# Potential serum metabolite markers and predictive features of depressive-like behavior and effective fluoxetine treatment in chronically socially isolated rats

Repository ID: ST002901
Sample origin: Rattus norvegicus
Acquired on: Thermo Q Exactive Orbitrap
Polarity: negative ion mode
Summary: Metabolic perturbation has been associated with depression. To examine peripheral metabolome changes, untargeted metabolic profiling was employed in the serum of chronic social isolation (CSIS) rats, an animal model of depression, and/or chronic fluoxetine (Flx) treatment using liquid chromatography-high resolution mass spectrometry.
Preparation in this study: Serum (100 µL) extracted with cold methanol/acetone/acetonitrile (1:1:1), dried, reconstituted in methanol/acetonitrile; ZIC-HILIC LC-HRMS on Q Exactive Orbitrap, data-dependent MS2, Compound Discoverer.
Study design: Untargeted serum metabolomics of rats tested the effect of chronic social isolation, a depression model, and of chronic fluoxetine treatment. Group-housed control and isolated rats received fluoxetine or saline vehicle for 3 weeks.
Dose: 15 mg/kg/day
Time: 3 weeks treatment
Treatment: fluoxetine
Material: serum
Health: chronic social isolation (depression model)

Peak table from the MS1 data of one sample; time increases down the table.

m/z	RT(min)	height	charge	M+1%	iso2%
98.9078	13.11	1.4e4	-	-	-
146.0258	13.11	7.5e3	-	-	-
116.0446	13.11	7.4e3	-	-	-
131.0473	13.16	1.0e5	-	-	-
258.1091	13.16	1.1e4	-	-	-
172.9864	13.16	7.6e3	-	-	-
174.0027	13.22	4.1e5	-	-	-
293.0811	13.22	5.1e4	-	-	-
129.0205	13.22	3.5e4	-	-	-
236.0778	13.22	3.1e4	-	-	-
362.8751	13.22	2.9e4	-	-	-
384.9352	13.22	1.7e4	-	-	-
269.0255	13.22	1.4e4	-	-	-
337.0127	13.22	1.3e4	-	-	-
293.0489	13.22	9.9e3	-	-	-
324.9238	13.22	8.7e3	-	-	-
309.1302	13.27	3.2e4	-	-	-
336.1411	13.27	1.8e4	-	-	-
265.1038	13.27	1.4e4	-	-	-
312.1301	13.27	1.3e4	-	-	-
157.0376	13.27	1.0e4	-	-	-
108.0456	13.27	8.9e3	-	-	-
496.9487	13.27	8.4e3	-	-	-
268.1039	13.27	7.4e3	-	-	-
110.0372	13.27	6.8e3	-	-	-
132.8690	13.33	4.2e5	-	-	-
136.8643	13.33	1.4e5	-	-	-
314.0186	13.33	6.6e4	-	-	-
235.9263	13.33	6.0e4	-	-	-
205.0834	13.33	3.0e4	-	-	-
154.9485	13.33	2.2e4	-	-	-
259.0127	13.33	2.1e4	-	-	-
336.8586	13.33	1.9e4	-	-	-
280.1034	13.33	1.7e4	-	-	-
191.9328	13.33	1.2e4	-	-	-
170.8717	13.33	1.0e4	-	-	-
394.8903	13.33	9.0e3	-	-	-
204.9446	13.33	8.0e3	-	-	-
164.8370	13.33	8.0e3	-	-	-
342.9572	13.33	6.8e3	-	-	-
61.9882	13.38	4.0e5	-	-	-
275.0317	13.38	2.1e5	-	-	-
124.0085	13.38	7.4e4	-	-	-
343.0190	13.38	5.2e4	-	-	-
296.0078	13.38	2.1e4	-	-	-
90.9340	13.38	1.4e4	-	-	-
110.0009	13.38	1.1e4	-	-	-
176.8440	13.38	7.0e3	-	-	-
696.3274	13.44	1.3e5	2	83	-
239.0345	13.44	6.8e4	-	-	-
300.1198	13.44	3.4e4	-	-	-
188.9499	13.44	2.5e4	-	-	-
241.1307	13.44	2.1e4	-	-	-
180.9004	13.44	1.2e4	-	-	-
101.0254	13.49	3.7e5	-	-	-
75.0089	13.49	3.6e5	-	-	-
580.2783	13.49	3.5e5	2	50	-
666.3215	13.49	9.8e4	2	59	-
260.0885	13.49	3.5e4	-	-	-
286.1771	13.49	3.3e4	-	-	-
591.2693	13.49	2.1e4	-	-	-
197.9638	13.49	1.5e4	-	-	-
118.0604	13.49	9.1e3	-	-	-
648.1993	13.55	5.4e4	-	-	-
89.0157	13.55	5.4e4	-	-	-
89.0343	13.55	4.3e4	-	-	-
129.0205	13.55	3.6e4	-	-	-
188.9871	13.55	3.3e4	-	-	-
360.9739	13.55	2.4e4	-	-	-
428.9615	13.55	1.7e4	-	-	-
126.9063	13.55	1.1e4	-	-	-
452.9217	13.55	9.6e3	-	-	-
232.9251	13.55	8.4e3	-	-	-
235.9535	13.55	7.0e3	-	-	-
641.7934	13.60	7.7e4	2	52	-
307.1145	13.60	4.0e4	-	-	-
292.9864	13.60	3.6e4	-	-	-
70.1472	13.60	2.1e4	-	-	-
187.0087	13.60	2.0e4	-	-	-
652.7839	13.60	1.6e4	-	-	-
77.0155	13.60	1.0e4	-	-	-
350.9452	13.60	1.0e4	-	-	-
154.9972	13.60	9.5e3	-	-	-
152.0363	13.60	9.4e3	-	-	-
306.9189	13.60	8.1e3	-	-	-
112.0054	13.60	7.5e3	-	-	-
119.9482	13.66	3.8e4	-	-	-
89.0136	13.66	2.7e4	-	-	-
121.9453	13.66	1.5e4	-	-	-
132.8690	13.71	3.3e5	-	-	-
775.3616	13.71	3.3e5	2	81	-
146.9670	13.71	2.5e5	-	-	-
258.0385	13.71	1.7e5	-	-	-
242.0520	13.71	3.4e4	-	-	-
160.8431	13.71	2.8e4	-	-	-
162.8401	13.71	2.5e4	-	-	-
259.1200	13.71	1.6e4	-	-	-
211.9139	13.71	1.4e4	-	-	-
94.9257	13.71	1.3e4	-	-	-
126.8822	13.71	1.1e4	-	-	-
124.0163	13.71	1.0e4	-	-	-
238.9319	13.71	1.0e4	-	-	-
68.0142	13.71	1.0e4	-	-	-
180.9182	13.71	9.9e3	-	-	-
176.0070	13.71	7.6e3	-	-	-
61.9891	13.71	7.4e3	-	-	-
117.0570	13.77	1.4e5	-	-	-
89.0022	13.77	9.5e4	-	-	-
161.0578	13.77	6.6e4	-	-	-
180.0787	13.77	3.7e4	-	-	-
110.9866	13.77	3.6e4	-	-	-
178.9212	13.77	1.7e4	-	-	-
266.0879	13.77	1.6e4	-	-	-
136.0891	13.82	4.9e4	-	-	-
89.0071	13.82	2.3e4	-	-	-
199.0230	13.82	1.4e4	-	-	-
82.9464	13.82	1.1e4	-	-	-
129.0570	13.88	4.4e5	-	-	-
135.0311	13.88	4.0e5	-	-	-
333.0592	13.88	2.6e5	-	-	-
247.0435	13.88	3.9e4	-	-	-
166.0154	13.88	1.6e4	-	-	-
356.0985	13.93	6.9e4	-	-	-
302.0867	13.93	5.9e4	-	-	-
294.0689	13.93	3.8e4	-	-	-
171.0072	13.93	3.0e4	-	-	-
243.0274	13.93	2.9e4	-	-	-
151.0410	13.93	2.6e4	-	-	-
425.9635	13.93	1.9e4	-	-	-
127.0038	13.93	1.0e4	-	-	-
75.0102	13.93	7.9e3	-	-	-
559.2036	13.99	4.5e5	1	18	-
370.0882	13.99	3.6e5	1	12	-
346.1270	13.99	2.6e5	1	11	-
61.9881	13.99	1.3e5	-	-	-
292.0722	13.99	1.2e5	-	-	-
627.1913	13.99	1.1e5	1	22	-
152.9968	13.99	6.0e4	-	-	-
168.0439	13.99	6.0e4	-	-	-
816.3081	13.99	5.4e4	-	-	-
319.0911	13.99	5.1e4	-	-	-
75.5268	13.99	4.8e4	-	-	-
186.9235	13.99	2.6e4	-	-	-
671.2171	13.99	2.6e4	-	-	-
163.9092	13.99	2.5e4	-	-	-
243.0769	13.99	2.1e4	-	-	-
152.0031	13.99	1.7e4	-	-	-
386.0623	13.99	1.6e4	-	-	-
157.0516	13.99	1.4e4	-	-	-
448.0311	13.99	1.3e4	-	-	-
188.9214	13.99	1.3e4	-	-	-
169.0878	13.99	9.4e3	-	-	-
75.0089	14.04	4.0e5	-	-	-
438.0753	14.04	4.9e4	-	-	-
129.0206	14.04	3.9e4	-	-	-
195.9927	14.04	3.0e4	-	-	-
78.9580	14.04	2.2e4	-	-	-
414.1149	14.04	2.2e4	-	-	-
158.0161	14.04	2.2e4	-	-	-
360.0592	14.04	1.7e4	-	-	-
482.1018	14.04	1.6e4	-	-	-
204.0485	14.04	1.4e4	-	-	-
166.0517	14.04	1.1e4	-	-	-
402.0253	14.04	9.6e3	-	-	-
112.0054	14.04	9.1e3	-	-	-
187.0232	14.04	8.8e3	-	-	-
188.0571	14.04	8.7e3	-	-	-
172.9864	14.04	8.5e3	-	-	-
116.0446	14.04	8.2e3	-	-	-
123.0212	14.04	8.0e3	-	-	-
128.0729	14.04	7.7e3	-	-	-
187.1347	14.04	7.6e3	-	-	-
154.0521	14.04	7.4e3	-	-	-
209.0560	14.04	7.3e3	-	-	-
155.8752	14.10	1.6e5	-	-	-
235.9263	14.10	1.1e5	-	-	-
157.8730	14.10	9.2e4	-	-	-
187.9425	14.10	2.7e4	-	-	-
165.9068	14.10	1.9e4	-	-	-
661.3052	14.10	1.4e4	-	-	-
550.0892	14.10	1.3e4	-	-	-
94.0054	14.10	1.2e4	-	-	-
99.9267	14.10	1.1e4	-	-	-
180.9244	14.10	8.7e3	-	-	-
139.0048	14.10	8.4e3	-	-	-
319.2275	14.10	7.9e3	-	-	-
277.0541	14.10	7.2e3	-	-	-
132.8690	14.15	4.0e5	-	-	-
134.8663	14.15	2.8e5	-	-	-
159.8704	14.15	2.1e4	-	-	-
148.9198	14.15	1.9e4	-	-	-
238.9498	14.15	1.9e4	-	-	-
145.9428	14.15	1.7e4	-	-	-
180.8795	14.15	1.0e4	-	-	-
138.0570	14.15	8.2e3	-	-	-
89.0921	14.15	8.1e3	-	-	-
124.0085	14.21	4.5e4	-	-	-
89.0039	14.21	3.3e4	-	-	-
77.0157	14.21	1.0e4	-	-	-
174.0027	14.26	3.8e5	-	-	-
